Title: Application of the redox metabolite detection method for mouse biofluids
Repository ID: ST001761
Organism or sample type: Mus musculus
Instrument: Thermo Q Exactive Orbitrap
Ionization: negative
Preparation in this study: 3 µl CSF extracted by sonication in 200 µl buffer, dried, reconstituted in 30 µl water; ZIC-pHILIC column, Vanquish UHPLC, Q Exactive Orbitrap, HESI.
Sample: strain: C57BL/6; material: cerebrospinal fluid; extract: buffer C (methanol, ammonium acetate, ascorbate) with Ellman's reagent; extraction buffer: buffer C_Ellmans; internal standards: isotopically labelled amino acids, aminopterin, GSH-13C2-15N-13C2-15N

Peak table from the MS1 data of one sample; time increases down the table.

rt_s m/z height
491 182.988 1.3e5
491 216.994 1.0e5
491 135.038 9.7e4
491 319.032 6.8e4
491 342.981 6.0e4
492 115.004 1.0e6
492 353.055 2.4e5
492 155.001 1.4e5
492 158.994 7.2e4
492 136.863 6.9e4
492 408.968 5.1e4
494 161.010 3.3e5
494 291.037 2.4e5
494 273.959 2.1e5
494 289.038 1.5e5
494 334.060 1.3e5
494 318.065 1.1e5
494 202.973 7.0e4
494 249.992 6.1e4
495 396.970 2.1e5
495 229.987 1.3e5
495 586.994 1.2e5
495 394.939 1.1e5
495 394.993 1.0e5
495 484.020 1.0e5
495 332.063 8.8e4
495 276.988 6.4e4
495 305.954 6.2e4
495 428.933 5.1e4
497 151.004 1.4e5
497 345.028 7.0e4
497 171.067 5.7e4
498 792.943 9.9e4
500 145.009 1.6e5
500 144.007 1.4e5
500 374.055 1.1e5
500 533.976 8.4e4
500 342.046 6.9e4
500 394.988 6.6e4
500 379.034 5.6e4
501 87.009 7.2e5
501 181.072 3.9e5
501 88.041 3.7e5
501 337.042 2.7e5
501 160.026 2.2e5
501 309.917 1.7e5
501 403.062 1.2e5
501 404.046 9.2e4
501 338.074 7.9e4
501 381.087 7.7e4
501 332.065 7.6e4
501 176.045 6.3e4
503 88.004 4.3e5
503 358.041 6.9e4
503 86.025 6.1e4
504 154.015 2.8e5
504 114.020 2.7e5
504 145.010 1.8e5
504 177.093 1.7e5
504 96.978 1.0e5
504 249.150 7.6e4
504 136.004 7.5e4
504 387.068 6.1e4
504 185.013 5.1e4
506 145.018 4.1e5
507 790.943 7.7e5
507 143.108 6.7e5
507 258.985 1.7e5
507 172.958 1.1e5
507 394.946 1.1e5
507 276.988 1.1e5
507 290.991 8.6e4
507 321.986 8.4e4
509 135.971 7.7e5
509 303.466 2.5e5
509 295.886 1.9e5
509 297.884 1.6e5
509 396.971 1.3e5
509 382.064 6.9e4
509 305.052 5.2e4
510 101.025 5.3e5
510 151.004 4.7e5
510 166.999 3.3e5
510 196.023 7.4e4
512 151.041 1.4e5
513 366.069 1.4e5
513 608.943 8.5e4
513 202.055 5.0e4
515 381.982 7.2e5
515 123.009 1.6e5
515 90.972 1.2e5
515 170.018 9.4e4
515 197.978 7.3e4
515 198.987 6.6e4
516 607.940 3.4e5
516 348.058 1.4e5
516 135.971 1.0e6
516 426.938 9.1e5
516 168.013 5.5e5
516 138.986 4.9e5
516 332.063 4.0e5
516 304.068 3.2e5
516 586.994 2.8e5
516 394.945 2.6e5
516 416.948 2.5e5
516 302.052 1.9e5
516 255.992 1.9e5
516 364.992 1.8e5
516 563.951 1.7e5
516 408.060 1.6e5
516 335.043 1.5e5
516 362.994 1.4e5
516 275.014 1.3e5
516 330.048 1.3e5
516 141.031 1.1e5
516 363.039 9.4e4
516 277.996 9.4e4
516 258.062 8.1e4
516 323.080 7.6e4
516 274.057 7.2e4
516 334.048 6.9e4
516 270.946 6.9e4
516 426.071 6.8e4
516 138.015 6.1e4
516 362.054 5.5e4
516 309.064 5.3e4
516 320.063 5.2e4
516 272.944 5.1e4
516 381.971 5.0e4
517 398.957 8.0e4
518 169.992 7.2e5
518 201.052 6.7e5
518 260.993 4.4e5
518 229.987 3.2e5
518 276.988 2.8e5
518 365.993 2.2e5
518 350.976 2.2e5
518 230.031 2.1e5
518 110.991 2.1e5
518 321.986 2.0e5
518 143.035 1.6e5
518 409.045 1.6e5
518 365.976 1.0e5
518 212.003 9.3e4
518 584.979 8.9e4
518 275.980 8.4e4
518 625.952 8.1e4
518 303.975 8.1e4
518 98.025 8.0e4
518 199.991 7.9e4
518 410.960 7.1e4
518 381.050 6.3e4
518 353.054 6.0e4
518 154.985 5.8e4
518 178.993 5.3e4
518 262.989 4.9e4
519 308.099 6.0e5
519 217.030 1.2e5
519 405.969 6.0e4
521 119.035 5.0e5
521 382.986 1.1e5
521 231.063 8.4e4
522 113.025 4.7e5
522 85.030 4.3e5
522 184.992 2.6e5
522 380.049 8.7e4
524 383.048 7.6e5
524 219.071 7.4e5
524 379.070 5.7e5
524 365.055 5.4e5
524 353.091 4.5e5
524 71.014 4.4e5
524 179.057 3.4e5
524 215.033 3.1e5
524 195.052 2.9e5
524 401.059 2.3e5
524 206.031 2.3e5
524 118.051 1.8e5
524 364.058 1.3e5
524 254.016 1.3e5
524 357.069 1.2e5
524 367.106 1.1e5
524 352.095 1.1e5
524 152.981 1.0e5
524 397.081 1.0e5
524 339.997 1.0e5
524 461.132 8.8e4
524 576.015 8.4e4
524 321.047 8.3e4
524 382.081 8.3e4
524 141.002 8.3e4
524 332.064 7.9e4
524 229.987 7.9e4
524 283.031 7.7e4
524 269.015 7.3e4
524 123.062 7.1e4
524 416.949 6.9e4
524 586.995 6.7e4
524 213.002 5.9e4
524 103.999 5.2e4
525 339.075 1.9e5
525 364.071 6.0e4
525 89.025 1.1e6
525 378.075 1.8e5
525 791.948 6.9e4
525 187.023 6.8e4
525 383.066 6.3e4
525 142.010 6.2e4
525 197.997 5.3e4
527 219.573 1.3e5
527 347.027 1.2e5
527 144.112 8.2e4
527 130.999 8.0e4
528 343.030 6.2e4
528 163.074 3.3e5
528 165.020 2.6e5
528 112.988 2.6e5
528 394.988 8.6e4
528 458.904 8.4e4
529 341.074 2.7e5
529 394.945 8.3e4
530 135.971 6.7e5
530 349.060 5.8e5
530 154.063 3.0e5
530 396.972 2.3e5
530 307.990 1.8e5
530 259.985 1.5e5
530 308.982 1.1e5
530 394.993 1.0e5
530 229.987 9.0e4
530 276.988 6.3e4
530 331.073 6.1e4
530 319.049 5.7e4
530 275.014 5.4e4
530 362.995 5.4e4
531 371.025 5.9e4
531 220.179 2.7e5
531 363.076 2.5e5
531 218.031 2.2e5
531 348.064 1.8e5
531 327.035 1.7e5
531 93.035 1.5e5
531 223.029 9.6e4
531 205.160 8.9e4
531 363.057 8.8e4
531 227.072 6.0e4
531 471.028 5.7e4
531 134.048 5.6e4
531 141.093 5.0e4
532 389.036 3.3e5
532 587.051 1.1e5
533 91.022 1.0e6
533 192.024 8.7e5
533 117.020 4.8e5
533 80.965 2.3e5
533 88.988 1.9e5
533 95.980 1.8e5
533 110.025 1.8e5
533 390.051 1.5e5
533 349.043 1.2e5
533 615.185 9.4e4
533 249.026 9.3e4
533 226.019 8.6e4
533 278.003 6.5e4
533 366.041 6.2e4
533 112.012 6.1e4
533 228.206 5.6e4
533 224.084 5.0e4
534 76.970 3.3e5
534 182.010 1.8e5
534 74.991 1.2e5
534 366.069 9.8e4
534 305.053 7.3e4
534 407.046 6.7e4
534 333.051 6.5e4
534 488.206 5.1e4
534 387.069 5.1e4
535 260.993 1.2e5
536 189.005 6.4e5
536 201.022 4.2e5
536 72.993 1.9e5
536 115.040 1.7e5
536 334.077 1.4e5
536 343.043 1.2e5
536 560.021 1.2e5
536 587.029 1.0e5
536 362.079 9.5e4
536 427.942 9.2e4
536 288.918 8.7e4
536 460.902 8.3e4
537 365.038 5.7e5
537 372.032 4.2e5
537 392.054 2.9e5
537 278.999 2.5e5
537 369.058 2.4e5
537 357.029 1.8e5
537 353.994 1.7e5
537 534.959 1.2e5
537 359.021 1.2e5
537 543.061 1.1e5
537 409.010 9.5e4
537 433.007 9.4e4
539 175.052 1.0e6
539 515.234 2.2e5
539 570.048 2.1e5
539 373.029 1.9e5
539 286.920 1.2e5
539 235.171 1.2e5
540 351.036 5.1e4
540 115.077 5.0e5
540 234.992 4.7e5
540 441.181 2.4e5
540 88.041 2.3e5
540 381.026 2.2e5
540 300.041 1.8e5
540 394.054 1.6e5
540 563.987 1.5e5
540 390.038 1.4e5
540 419.011 1.4e5
540 362.053 1.1e5
541 501.217 3.3e5
542 437.021 3.9e5
542 339.201 2.6e5
542 376.006 2.1e5
542 392.066 1.7e5
542 354.065 1.4e5
542 534.080 1.4e5
543 393.050 9.3e5
543 350.976 8.1e5
543 321.986 7.8e5
543 364.991 6.9e5
543 275.980 5.6e5
543 398.957 5.0e5
543 391.033 4.8e5
543 362.994 4.2e5
543 539.025 3.9e5
543 265.148 3.6e5
543 487.201 3.6e5
543 409.044 3.2e5
543 592.981 2.9e5
543 332.062 2.9e5
543 275.014 2.8e5
543 386.067 2.6e5
543 359.026 2.5e5
543 469.212 2.5e5
543 533.059 2.3e5
543 365.976 2.2e5
543 253.218 2.0e5
543 410.960 2.0e5
545 565.037 4.4e5
545 322.022 2.3e5
545 390.049 1.8e5
546 112.988 7.8e5
546 83.014 5.7e5
546 549.058 4.5e5
546 86.001 4.4e5
546 72.993 2.4e5
547 73.029 6.2e5
547 157.014 5.0e5
547 572.058 1.8e5
549 351.035 7.5e4
549 85.030 1.1e6
549 389.014 4.9e5
549 350.050 3.3e5
549 220.179 3.0e5
549 130.023 2.3e5
549 375.014 2.3e5
549 338.075 1.6e5
550 260.993 7.6e5
550 393.014 6.9e5
550 276.988 6.4e5
550 229.987 3.5e5
550 339.960 2.8e5
550 227.201 2.6e5
550 364.991 2.5e5
550 441.181 2.4e5
550 398.956 2.3e5
550 390.037 1.8e5
550 428.932 1.8e5
550 557.058 1.6e5
552 359.020 5.1e4
552 229.977 1.0e6
552 361.048 6.3e5
552 573.031 4.3e5
552 311.169 2.3e5
552 369.057 1.9e5
553 550.060 7.4e4
553 124.007 6.4e5
553 105.019 3.8e5
553 231.062 2.0e5
553 382.966 1.8e5
553 275.014 1.8e5
553 502.221 1.8e5
553 381.026 1.5e5
553 536.080 1.5e5
553 371.067 1.5e5
553 390.016 1.5e5
555 372.032 3.7e5
555 227.202 2.9e5
556 174.962 1.0e6
